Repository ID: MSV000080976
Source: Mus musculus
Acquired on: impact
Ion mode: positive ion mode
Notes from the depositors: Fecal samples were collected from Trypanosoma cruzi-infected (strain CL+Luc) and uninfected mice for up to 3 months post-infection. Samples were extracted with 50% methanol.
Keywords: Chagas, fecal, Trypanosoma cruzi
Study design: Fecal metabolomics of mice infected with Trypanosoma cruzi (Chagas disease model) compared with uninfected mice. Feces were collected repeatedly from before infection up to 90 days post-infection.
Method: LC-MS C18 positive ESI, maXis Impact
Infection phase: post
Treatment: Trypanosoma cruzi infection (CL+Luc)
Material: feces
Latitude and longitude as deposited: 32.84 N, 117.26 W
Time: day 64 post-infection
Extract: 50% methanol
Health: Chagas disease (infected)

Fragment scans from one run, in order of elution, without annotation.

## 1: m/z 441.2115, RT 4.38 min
117.0379: 4 / 145.0325: 34 / 146.0354: 3 / 149.0638: 4 / 177.0584: 100
178.0616: 12 / 265.1576: 9

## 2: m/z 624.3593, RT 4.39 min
343.1677: 12 / 373.1783: 35 / 464.2195: 16 / 465.2256: 19 / 466.2356: 100
467.2416: 63 / 468.2503: 34 / 591.3191: 34 / 592.3223: 13 / 622.0302: 34

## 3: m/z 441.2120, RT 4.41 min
117.0377: 5 / 145.0326: 34 / 146.0356: 4 / 149.0635: 4 / 177.0584: 100
178.0619: 12 / 248.1313: 2 / 265.1579: 8

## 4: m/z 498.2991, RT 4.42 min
126.0264: 11 / 184.0772: 100 / 185.0799: 8 / 208.0669: 10 / 227.1475: 9
319.2458: 7 / 337.2546: 16 / 371.1264: 11 / 462.2690: 21 / 463.2711: 7

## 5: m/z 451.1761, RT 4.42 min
110.0752: 34 / 156.0806: 30 / 369.0665: 87 / 370.0709: 20 / 376.2028: 22
387.0776: 100 / 388.0824: 21 / 435.2896: 16 / 437.3026: 13 / 448.2258: 20

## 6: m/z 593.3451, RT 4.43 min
343.1680: 94 / 344.1749: 100 / 345.1786: 23 / 346.1813: 3 / 466.2360: 5
467.2424: 4 / 468.2512: 26 / 469.2576: 21 / 470.2626: 6 / 591.3198: 11

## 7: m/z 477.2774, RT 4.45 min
125.0875: 3 / 126.0951: 3 / 325.1555: 5 / 344.1747: 3 / 351.1900: 5
399.1243: 3 / 400.1271: 4 / 405.2487: 100 / 406.2534: 24 / 407.2518: 4

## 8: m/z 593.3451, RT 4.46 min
343.1678: 100 / 344.1747: 91 / 345.1785: 22 / 346.1816: 2 / 466.2357: 5
467.2419: 5 / 468.2508: 22 / 469.2573: 18 / 470.2642: 10 / 591.3192: 16

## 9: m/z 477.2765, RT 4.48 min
110.0746: 4 / 116.0744: 4 / 156.0804: 6 / 180.1052: 4 / 351.1895: 6
369.2032: 6 / 405.2491: 80 / 406.2527: 17 / 433.1602: 3 / 477.2695: 100

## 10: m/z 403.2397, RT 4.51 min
331.2113: 100 / 332.2148: 18 / 333.2172: 2

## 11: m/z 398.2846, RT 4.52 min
84.0847: 4 / 103.0793: 19 / 117.0973: 4 / 131.0745: 64 / 147.1224: 5
263.0840: 17 / 331.2126: 100 / 361.2893: 5 / 395.2470: 7 / 396.2475: 11

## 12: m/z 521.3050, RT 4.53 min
86.1032: 7 / 120.0862: 4 / 180.1050: 5 / 301.1572: 4 / 320.0905: 4
344.1725: 5 / 449.2734: 100 / 450.2771: 30 / 518.2750: 5 / 519.2958: 13

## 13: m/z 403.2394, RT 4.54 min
331.2109: 100 / 332.2140: 17

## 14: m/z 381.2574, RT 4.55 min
95.0901: 7 / 103.0785: 21 / 131.0733: 100 / 132.0773: 14 / 177.0573: 6
222.0416: 6 / 231.1426: 6 / 379.2120: 8 / 379.2501: 20 / 381.2626: 26

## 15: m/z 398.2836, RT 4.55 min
81.0762: 3 / 103.0802: 8 / 131.0741: 46 / 132.0781: 3 / 263.0836: 4
273.1753: 3 / 331.2105: 100 / 344.2611: 3 / 395.2430: 5 / 396.2424: 6

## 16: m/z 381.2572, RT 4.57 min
93.0756: 8 / 103.0791: 20 / 117.0966: 7 / 131.0747: 100 / 159.1211: 6
185.1356: 11 / 231.1415: 8 / 379.2150: 14 / 379.2476: 16 / 381.2581: 12

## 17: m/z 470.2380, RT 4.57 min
164.0740: 5 / 165.0694: 3 / 180.1037: 3 / 259.1454: 3 / 261.1254: 22
262.1336: 3 / 327.1339: 3 / 345.1461: 100 / 346.1494: 24 / 468.3059: 4

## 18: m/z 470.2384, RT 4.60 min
164.0747: 3 / 180.1048: 2 / 259.1099: 5 / 261.1252: 11 / 262.1293: 3
345.1465: 100 / 346.1494: 26 / 347.1531: 3 / 351.1910: 2 / 468.3011: 4

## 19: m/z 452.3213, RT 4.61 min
110.0762: 100 / 156.0806: 77 / 253.1972: 15 / 281.2274: 10 / 287.2048: 12
406.3067: 41 / 407.3085: 17 / 449.2602: 12 / 450.2609: 13 / 450.2950: 30

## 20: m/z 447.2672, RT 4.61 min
88.0259: 4 / 110.0756: 5 / 124.0796: 27 / 134.0313: 5 / 140.1107: 16
156.0821: 4 / 159.1192: 4 / 253.1943: 10 / 375.2376: 100 / 376.2401: 22

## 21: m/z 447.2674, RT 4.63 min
110.0750: 3 / 124.0800: 20 / 140.1106: 15 / 156.0807: 4 / 253.1944: 8
351.1882: 3 / 375.2372: 100 / 376.2399: 22 / 377.2436: 3 / 445.2604: 3

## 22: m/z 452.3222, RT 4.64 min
110.0755: 100 / 156.0807: 68 / 159.1209: 17 / 271.2066: 17 / 377.2410: 15
397.3131: 17 / 406.3094: 48 / 407.3125: 14 / 449.2607: 19 / 450.2971: 24

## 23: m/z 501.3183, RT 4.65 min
98.1012: 29 / 116.0753: 19 / 132.0856: 15 / 134.1009: 17 / 217.1734: 65
218.1774: 12 / 245.1677: 100 / 246.1706: 23 / 273.1623: 54 / 274.1668: 12

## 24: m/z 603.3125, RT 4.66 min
116.0750: 12 / 180.1055: 29 / 200.0944: 22 / 227.1065: 16 / 228.0899: 13
263.1415: 31 / 303.1729: 17 / 313.1785: 100 / 314.1816: 18 / 341.1718: 29

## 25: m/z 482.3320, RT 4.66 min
107.0906: 6 / 110.0753: 55 / 131.0758: 5 / 156.0804: 100 / 157.0836: 9
303.0515: 7 / 358.1526: 8 / 359.1606: 18 / 480.3072: 20 / 482.3249: 39

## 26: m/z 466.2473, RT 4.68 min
86.1009: 31 / 112.0799: 20 / 160.0838: 18 / 169.1386: 29 / 181.1370: 58
225.1632: 100 / 253.1563: 24 / 273.1649: 30 / 320.0834: 36 / 345.1477: 37

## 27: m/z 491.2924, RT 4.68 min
149.1011: 4 / 189.1303: 3 / 247.0875: 3 / 284.2412: 3 / 351.1885: 6
369.1943: 7 / 419.2635: 100 / 420.2656: 26 / 421.2683: 3 / 489.3145: 5

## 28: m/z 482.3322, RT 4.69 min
110.0755: 45 / 126.0266: 16 / 156.0806: 100 / 157.0859: 12 / 330.1609: 10
331.1681: 23 / 358.1543: 30 / 359.1616: 87 / 360.1662: 18 / 480.3106: 11

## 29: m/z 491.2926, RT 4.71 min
149.1003: 4 / 180.1057: 9 / 204.0685: 7 / 351.1879: 5 / 367.1319: 10
368.1355: 6 / 369.1474: 7 / 369.1977: 5 / 419.2646: 100 / 420.2664: 25

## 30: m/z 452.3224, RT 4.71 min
107.0896: 12 / 110.0760: 100 / 156.0807: 89 / 159.1228: 15 / 177.0581: 17
213.1671: 13 / 253.1961: 12 / 397.3103: 20 / 406.3075: 55 / 407.3087: 20

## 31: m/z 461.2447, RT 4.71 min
109.1054: 7 / 126.0267: 8 / 144.1062: 15 / 145.1061: 8 / 147.1227: 7
331.2137: 18 / 389.2171: 100 / 390.2204: 23 / 403.2306: 12 / 459.2746: 8

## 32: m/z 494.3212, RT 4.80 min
204.0695: 23 / 245.1561: 36 / 258.1888: 38 / 287.1683: 47 / 312.1975: 100
313.1863: 28 / 330.2083: 45 / 376.2144: 25 / 419.2596: 29 / 491.2856: 45

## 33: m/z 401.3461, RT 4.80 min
72.0871: 27 / 109.1053: 19 / 267.2367: 20 / 331.2091: 18 / 348.2909: 46
365.3196: 18 / 366.3029: 100 / 383.3297: 72 / 384.3152: 29 / 399.2356: 22

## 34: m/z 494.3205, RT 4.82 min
180.1053: 51 / 204.0688: 94 / 245.1554: 45 / 258.1882: 38 / 287.1656: 60
312.1986: 100 / 313.1870: 41 / 330.2090: 56 / 376.2152: 27 / 491.2879: 31

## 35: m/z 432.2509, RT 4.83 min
145.1026: 14 / 146.0313: 32 / 170.1043: 38 / 216.1081: 100 / 217.1095: 22
242.1221: 29 / 293.2112: 16 / 300.1249: 18 / 333.2424: 26 / 429.2708: 24

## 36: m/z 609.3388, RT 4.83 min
124.0802: 6 / 180.1053: 100 / 181.1082: 12 / 182.0846: 7 / 303.1728: 41
304.1761: 7 / 358.1907: 6 / 482.2276: 5 / 484.2454: 7 / 569.2471: 5

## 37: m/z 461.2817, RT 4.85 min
140.0737: 3 / 389.2534: 100 / 390.2567: 25 / 391.2570: 4

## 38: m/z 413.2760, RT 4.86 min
109.1047: 38 / 121.1058: 41 / 159.1195: 45 / 161.1359: 39 / 229.1584: 40
256.1010: 46 / 393.2261: 37 / 397.3079: 43 / 411.1957: 35 / 411.2365: 100

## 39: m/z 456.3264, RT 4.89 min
103.0799: 7 / 131.0738: 31 / 132.0773: 2 / 331.2115: 2 / 389.2521: 100
454.3274: 4

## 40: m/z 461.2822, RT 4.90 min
389.2531: 100 / 390.2565: 22 / 391.2589: 3

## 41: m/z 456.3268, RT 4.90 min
103.0804: 7 / 131.0743: 34 / 132.0771: 2 / 189.1155: 2 / 351.1857: 2
389.2528: 100 / 454.3294: 3

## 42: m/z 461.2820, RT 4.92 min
389.2531: 100 / 390.2566: 23 / 391.2586: 2

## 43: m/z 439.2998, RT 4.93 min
103.0803: 37 / 131.0741: 100 / 132.0780: 11 / 137.0631: 36 / 145.0310: 12
151.0795: 16 / 177.0597: 23 / 202.1267: 10 / 308.0708: 11 / 351.0866: 21

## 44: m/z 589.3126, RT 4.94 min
299.1420: 23 / 300.1455: 4 / 348.2093: 8 / 392.1985: 5 / 406.2136: 8
421.2373: 8 / 464.2202: 40 / 465.2264: 36 / 466.2350: 100 / 467.2380: 25

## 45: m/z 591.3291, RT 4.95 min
299.1418: 28 / 348.2090: 8 / 392.1994: 6 / 406.2148: 9 / 421.2396: 7
464.2205: 35 / 465.2266: 31 / 466.2353: 100 / 467.2392: 31 / 589.3030: 10

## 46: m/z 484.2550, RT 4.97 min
126.0258: 5 / 215.1803: 3 / 317.0671: 12 / 345.1444: 19 / 346.1504: 5
359.1625: 100 / 360.1669: 29 / 361.1719: 4 / 464.2842: 4 / 482.3241: 4

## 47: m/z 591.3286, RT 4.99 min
299.1412: 24 / 343.1674: 22 / 344.1750: 16 / 464.2195: 42 / 465.2271: 34
466.2359: 100 / 467.2402: 29 / 468.2452: 9 / 589.3035: 13 / 591.3198: 26

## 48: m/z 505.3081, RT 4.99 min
200.0941: 3 / 313.1768: 3 / 355.2647: 13 / 373.2778: 4 / 433.2797: 100
434.2822: 27 / 435.2784: 3 / 447.2993: 4 / 503.3017: 5 / 503.3360: 4

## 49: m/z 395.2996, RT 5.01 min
147.0844: 54 / 151.0785: 46 / 163.0790: 51 / 175.0788: 52 / 245.1926: 65
273.1872: 57 / 330.2450: 94 / 359.2708: 100 / 360.2590: 47 / 377.2821: 96

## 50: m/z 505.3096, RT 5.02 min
184.0637: 13 / 200.0942: 22 / 247.1724: 11 / 313.1765: 11 / 355.2678: 20
433.2775: 100 / 434.2842: 25 / 447.2953: 25 / 503.3040: 22 / 503.3313: 24

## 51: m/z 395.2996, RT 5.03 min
147.0844: 65 / 151.0794: 49 / 163.0788: 56 / 175.0794: 50 / 245.1934: 60
273.1883: 58 / 330.2452: 100 / 359.2712: 91 / 360.2583: 46 / 377.2811: 100

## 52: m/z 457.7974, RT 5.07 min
131.0744: 10 / 133.1034: 6 / 149.0997: 37 / 150.1027: 6 / 189.1306: 7
355.2653: 16 / 389.2531: 100 / 390.2581: 7 / 445.2025: 7 / 447.2427: 10

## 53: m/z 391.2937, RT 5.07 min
133.1052: 23 / 135.1210: 24 / 145.1054: 20 / 147.1206: 33 / 159.1205: 62
161.1363: 35 / 173.1363: 22 / 199.1514: 19 / 355.2656: 100 / 356.2683: 28

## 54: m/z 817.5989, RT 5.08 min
159.1207: 5 / 313.2190: 3 / 337.2555: 10 / 338.2582: 3 / 355.2656: 100
356.2688: 26 / 357.2717: 3 / 373.2759: 63 / 374.2795: 18 / 391.2867: 4

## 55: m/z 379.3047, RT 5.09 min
147.0844: 39 / 151.0795: 25 / 163.0791: 35 / 175.0788: 34 / 175.1154: 22
245.1935: 37 / 255.1777: 20 / 273.1881: 37 / 344.2607: 99 / 361.2875: 100

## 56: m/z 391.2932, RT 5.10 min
133.1053: 24 / 135.1205: 27 / 145.1051: 20 / 147.1202: 31 / 159.1206: 57
161.1364: 32 / 173.1358: 24 / 337.2559: 33 / 355.2656: 100 / 356.2694: 26

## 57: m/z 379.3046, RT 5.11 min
147.0843: 47 / 151.0791: 32 / 161.0998: 23 / 163.0792: 40 / 175.0789: 38
175.1152: 26 / 245.1933: 41 / 273.1880: 42 / 344.2608: 100 / 361.2874: 94

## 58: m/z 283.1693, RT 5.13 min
105.0745: 18 / 159.1215: 24 / 187.1091: 18 / 196.1156: 26 / 197.1133: 19
200.1166: 20 / 206.1169: 45 / 215.1229: 68 / 224.1293: 100 / 233.1339: 27

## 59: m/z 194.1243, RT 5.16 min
92.0546: 41 / 115.0574: 6 / 117.0738: 9 / 118.0714: 7 / 119.0769: 8
134.1007: 24 / 135.0502: 6 / 152.1107: 100 / 153.1134: 10 / 180.1039: 5

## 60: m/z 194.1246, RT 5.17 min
92.0544: 38 / 106.0701: 7 / 107.0900: 6 / 115.0574: 10 / 117.0746: 6
118.0696: 7 / 119.0770: 12 / 134.1005: 26 / 135.0480: 8 / 152.1110: 100

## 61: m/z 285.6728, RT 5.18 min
133.1053: 15 / 147.1206: 15 / 159.1211: 17 / 197.1104: 13 / 200.1169: 15
206.1176: 47 / 215.1221: 59 / 224.1283: 100 / 233.1325: 26 / 271.1239: 14

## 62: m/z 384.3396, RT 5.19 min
72.0863: 13 / 95.0900: 9 / 107.0879: 8 / 121.1041: 8 / 133.1062: 12
348.2910: 100 / 349.2957: 21 / 365.3191: 42 / 366.3223: 16 / 382.2386: 9

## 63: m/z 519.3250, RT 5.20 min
197.1310: 3 / 200.1462: 3 / 215.1210: 5 / 227.1565: 3 / 310.1825: 3
328.2039: 5 / 447.2945: 100 / 448.2989: 25 / 449.3035: 4 / 517.3484: 7

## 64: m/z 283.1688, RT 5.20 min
105.0743: 24 / 133.1057: 23 / 145.1062: 23 / 159.1201: 38 / 196.0963: 23
200.1181: 36 / 206.1179: 65 / 215.1243: 95 / 224.1285: 100 / 233.1342: 44

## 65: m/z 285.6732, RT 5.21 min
105.0742: 12 / 159.1212: 15 / 187.1088: 12 / 196.0977: 11 / 197.1119: 12
200.1160: 13 / 206.1171: 32 / 215.1226: 68 / 224.1281: 100 / 233.1328: 32

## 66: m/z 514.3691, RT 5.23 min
103.0799: 12 / 112.1171: 4 / 117.0958: 4 / 131.0742: 57 / 132.0775: 4
189.1152: 5 / 259.1835: 17 / 287.1791: 5 / 447.2939: 100 / 512.2728: 7

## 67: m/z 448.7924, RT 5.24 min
124.0798: 100 / 140.1107: 80 / 159.1198: 18 / 161.1363: 11 / 216.1084: 14
253.1935: 47 / 355.2660: 22 / 429.2319: 26 / 446.2661: 47 / 447.2446: 93

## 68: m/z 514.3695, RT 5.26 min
103.0795: 11 / 112.1165: 7 / 117.0958: 4 / 131.0741: 57 / 132.0784: 4
146.0999: 5 / 259.1834: 23 / 260.1863: 4 / 287.1782: 8 / 447.2942: 100

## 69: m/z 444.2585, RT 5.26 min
122.0641: 17 / 124.0795: 35 / 138.0952: 100 / 139.0988: 9 / 140.1102: 35
207.1521: 13 / 251.1773: 46 / 252.1806: 8 / 253.1934: 12 / 279.1722: 9

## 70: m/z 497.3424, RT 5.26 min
103.0802: 22 / 109.1048: 7 / 131.0741: 100 / 132.0771: 10 / 135.1201: 7
149.0997: 23 / 159.1196: 11 / 161.1367: 12 / 189.1284: 10 / 495.2969: 10

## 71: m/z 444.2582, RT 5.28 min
122.0639: 20 / 124.0795: 39 / 138.0955: 100 / 139.0973: 9 / 140.1108: 40
207.1517: 13 / 235.1464: 7 / 251.1782: 37 / 253.1938: 12 / 279.1740: 9

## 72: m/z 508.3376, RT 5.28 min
159.0836: 24 / 245.1573: 53 / 258.1892: 37 / 287.1653: 83 / 312.1979: 100
330.2077: 30 / 344.2237: 50 / 390.2298: 37 / 505.3328: 26 / 506.3350: 23

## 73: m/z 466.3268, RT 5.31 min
85.0332: 34 / 123.0482: 64 / 277.2179: 14 / 305.2140: 86 / 306.2174: 24
337.2253: 17 / 407.2448: 18 / 445.1577: 13 / 447.2427: 13 / 466.3210: 100

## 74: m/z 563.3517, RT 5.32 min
148.0079: 10 / 407.1114: 12 / 485.2597: 14 / 491.3210: 100 / 492.3239: 34
505.3350: 10 / 543.3288: 9 / 560.3344: 9 / 561.3128: 30 / 561.3392: 33

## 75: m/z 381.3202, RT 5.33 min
149.0996: 18 / 151.0793: 49 / 163.0791: 51 / 247.2102: 19 / 275.2026: 35
292.2313: 19 / 346.2771: 100 / 363.3031: 90 / 364.3062: 20 / 379.2475: 31

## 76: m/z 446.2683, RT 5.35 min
124.0795: 37 / 138.0957: 100 / 140.1106: 30 / 207.1506: 20 / 216.1084: 54
251.1795: 52 / 427.2466: 56 / 428.2516: 29 / 444.2531: 20 / 446.2622: 32

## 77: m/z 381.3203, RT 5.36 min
135.0846: 25 / 151.0794: 69 / 163.0787: 56 / 175.1145: 21 / 257.1927: 21
275.2031: 47 / 292.2301: 36 / 346.2763: 100 / 347.2807: 22 / 363.3024: 92

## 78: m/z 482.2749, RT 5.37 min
158.1004: 28 / 169.1369: 17 / 176.1104: 68 / 188.1469: 33 / 245.1683: 15
289.1939: 66 / 317.1828: 24 / 335.1920: 100 / 336.1942: 15 / 353.2017: 74

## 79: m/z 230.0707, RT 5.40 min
128.0660: 53 / 145.0688: 34 / 146.0696: 9 / 155.0529: 8 / 161.0450: 75
171.0317: 20 / 187.0482: 6 / 189.0406: 100 / 212.0571: 9 / 215.0439: 63

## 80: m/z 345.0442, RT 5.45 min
95.0898: 14 / 107.0904: 10 / 121.1058: 12 / 133.1051: 12 / 240.2354: 50
241.0456: 67 / 258.0075: 41 / 299.0332: 100 / 300.0368: 14 / 345.0399: 23

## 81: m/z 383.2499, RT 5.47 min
135.0851: 28 / 151.0792: 60 / 163.0795: 57 / 275.2028: 47 / 292.2290: 31
346.2759: 77 / 347.2790: 25 / 350.3073: 100 / 363.3042: 77 / 367.3341: 55

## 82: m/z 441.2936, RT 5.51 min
135.0839: 13 / 147.1225: 14 / 149.1007: 37 / 189.1284: 13 / 317.1841: 24
335.1914: 100 / 336.1952: 20 / 353.2016: 78 / 354.2013: 14 / 439.2693: 27

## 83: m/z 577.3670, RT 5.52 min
505.3357: 100 / 506.3400: 29 / 507.3441: 6

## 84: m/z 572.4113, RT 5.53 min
103.0797: 13 / 117.0955: 7 / 131.0744: 100 / 132.0789: 6 / 142.9439: 6
175.1367: 8 / 189.1150: 11 / 247.1574: 6 / 471.2795: 7 / 505.3355: 75

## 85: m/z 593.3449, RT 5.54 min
124.0796: 6 / 180.1055: 100 / 181.1085: 12 / 238.0892: 3 / 303.1731: 61
304.1756: 12 / 343.1673: 13 / 344.1738: 10 / 468.2508: 12 / 469.2548: 4

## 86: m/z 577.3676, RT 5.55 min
505.3353: 100 / 506.3396: 27 / 507.3397: 5

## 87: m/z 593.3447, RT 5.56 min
124.0798: 6 / 180.1053: 100 / 181.1086: 12 / 303.1727: 58 / 304.1761: 11
305.1820: 2 / 343.1674: 12 / 344.1731: 7 / 468.2508: 9 / 469.2528: 3

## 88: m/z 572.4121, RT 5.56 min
103.0794: 12 / 117.0953: 9 / 131.0745: 100 / 132.0774: 8 / 175.1371: 5
189.1157: 7 / 247.1566: 3 / 471.2817: 4 / 489.2899: 3 / 505.3355: 85

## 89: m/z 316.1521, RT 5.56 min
121.0920: 9 / 124.0800: 15 / 180.1049: 100 / 204.0357: 19 / 206.0528: 11
222.0480: 18 / 224.0624: 11 / 240.0564: 32 / 242.0714: 14 / 258.0667: 12

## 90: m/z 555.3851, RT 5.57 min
103.0792: 22 / 117.0963: 6 / 131.0745: 100 / 132.0779: 7 / 180.1049: 11
189.1174: 5 / 277.0914: 11 / 455.3133: 44 / 456.3180: 15 / 553.2551: 6

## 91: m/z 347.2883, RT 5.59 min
81.0756: 60 / 95.0901: 100 / 107.0890: 42 / 109.1055: 64 / 121.1052: 50
123.1205: 46 / 135.1211: 56 / 180.1045: 53 / 261.2250: 76 / 279.2350: 100

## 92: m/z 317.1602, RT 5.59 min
124.0797: 11 / 138.0954: 11 / 180.1051: 100 / 181.1094: 13 / 206.0508: 12
222.0468: 23 / 224.0627: 17 / 240.0570: 34 / 242.0741: 17 / 258.0680: 15

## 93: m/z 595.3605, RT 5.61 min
124.0798: 5 / 180.1054: 100 / 181.1087: 12 / 303.1728: 43 / 304.1764: 8
343.1675: 5 / 344.1743: 4 / 345.1816: 3 / 468.2506: 4 / 470.2659: 4

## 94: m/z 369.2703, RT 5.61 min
81.0764: 8 / 107.0888: 8 / 120.0869: 8 / 133.1068: 10 / 153.0938: 10
161.1373: 10 / 180.1063: 16 / 334.3143: 10 / 367.2477: 100

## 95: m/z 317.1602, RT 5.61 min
124.0798: 12 / 138.0947: 10 / 180.1051: 100 / 181.1075: 13 / 206.0518: 12
222.0471: 25 / 224.0633: 16 / 240.0570: 28 / 242.0735: 16 / 258.0686: 13

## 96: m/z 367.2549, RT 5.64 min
95.0895: 50 / 105.0741: 57 / 180.1070: 41 / 365.2330: 70 / 365.2700: 100

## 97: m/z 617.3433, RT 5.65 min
180.1049: 17 / 202.0870: 74 / 313.1547: 100 / 314.1578: 20 / 315.1697: 67
316.1740: 11 / 325.1539: 46 / 326.1578: 9 / 327.1700: 24 / 615.3154: 16

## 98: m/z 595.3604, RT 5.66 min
124.0801: 3 / 180.1055: 100 / 181.1086: 11 / 303.1730: 27 / 304.1755: 5
305.1880: 4 / 343.1667: 2 / 470.2667: 3

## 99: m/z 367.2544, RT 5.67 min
72.0870: 11 / 79.0585: 9 / 119.0897: 12 / 121.1057: 13 / 145.1041: 10
180.1068: 10 / 283.1243: 14 / 348.2925: 23 / 365.2700: 100 / 365.3181: 14

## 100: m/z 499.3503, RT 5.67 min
159.1209: 8 / 180.1047: 11 / 209.1183: 15 / 293.2140: 10 / 313.2141: 9
333.2404: 13 / 413.2657: 10 / 479.2738: 9 / 481.3298: 9 / 497.3236: 100
